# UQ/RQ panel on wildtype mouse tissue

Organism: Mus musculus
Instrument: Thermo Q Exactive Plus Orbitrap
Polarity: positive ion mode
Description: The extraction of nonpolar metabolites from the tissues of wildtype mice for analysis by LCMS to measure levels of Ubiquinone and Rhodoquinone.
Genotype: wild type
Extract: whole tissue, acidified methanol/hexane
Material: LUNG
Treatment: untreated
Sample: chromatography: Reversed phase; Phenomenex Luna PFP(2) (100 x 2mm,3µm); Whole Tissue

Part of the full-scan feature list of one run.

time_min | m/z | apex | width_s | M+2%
11.25 | 787.615 | 5.8e4 | 1 | -
11.26 | 816.543 | 2.5e4 | 2 | -
11.27 | 815.577 | 3.7e4 | 4 | -
11.27 | 772.578 | 4.6e4 | 3 | -
11.27 | 822.617 | 3.5e4 | 13 | -
11.28 | 828.561 | 2.5e4 | 9 | -
11.28 | 815.556 | 3.6e4 | 2 | -
11.28 | 762.524 | 3.1e4 | 8 | -
11.29 | 770.561 | 5.7e4 | 5 | -
11.30 | 772.597 | 4.7e4 | 1 | -
11.30 | 719.552 | 2.3e4 | 3 | -
11.30 | 818.587 | 2.5e4 | 2 | -
11.32 | 882.497 | 2.3e4 | 7 | -
11.35 | 772.595 | 4.4e4 | 2 | -
11.35 | 811.649 | 4.6e4 | 5 | -
11.36 | 773.592 | 2.4e4 | 6 | -
11.36 | 705.589 | 2.6e4 | 21 | -
11.36 | 785.638 | 2.7e4 | 1 | -
11.36 | 833.457 | 2.3e4 | 1 | -
11.37 | 822.593 | 2.7e4 | 1 | -
11.37 | 770.581 | 5.7e4 | 2 | -
11.38 | 832.617 | 3.9e4 | 1 | -
11.38 | 772.597 | 4.7e4 | 2 | -
11.39 | 762.596 | 3.7e4 | 82 | -
11.39 | 818.600 | 2.5e4 | 7 | -
11.39 | 815.557 | 3.7e4 | 6 | -
11.40 | 860.527 | 3.2e4 | 26 | -
11.40 | 745.558 | 2.7e4 | 11 | -
11.40 | 762.526 | 3.4e4 | 2 | -
11.40 | 719.561 | 2.5e4 | 8 | -
11.42 | 770.580 | 4.6e4 | 1 | -
11.44 | 770.561 | 5.1e4 | 4 | -
11.44 | 815.570 | 3.4e4 | 1 | -
11.47 | 762.589 | 3.7e4 | 2 | -
11.48 | 835.628 | 3.4e4 | 1 | -
11.48 | 822.595 | 2.4e4 | 2 | -
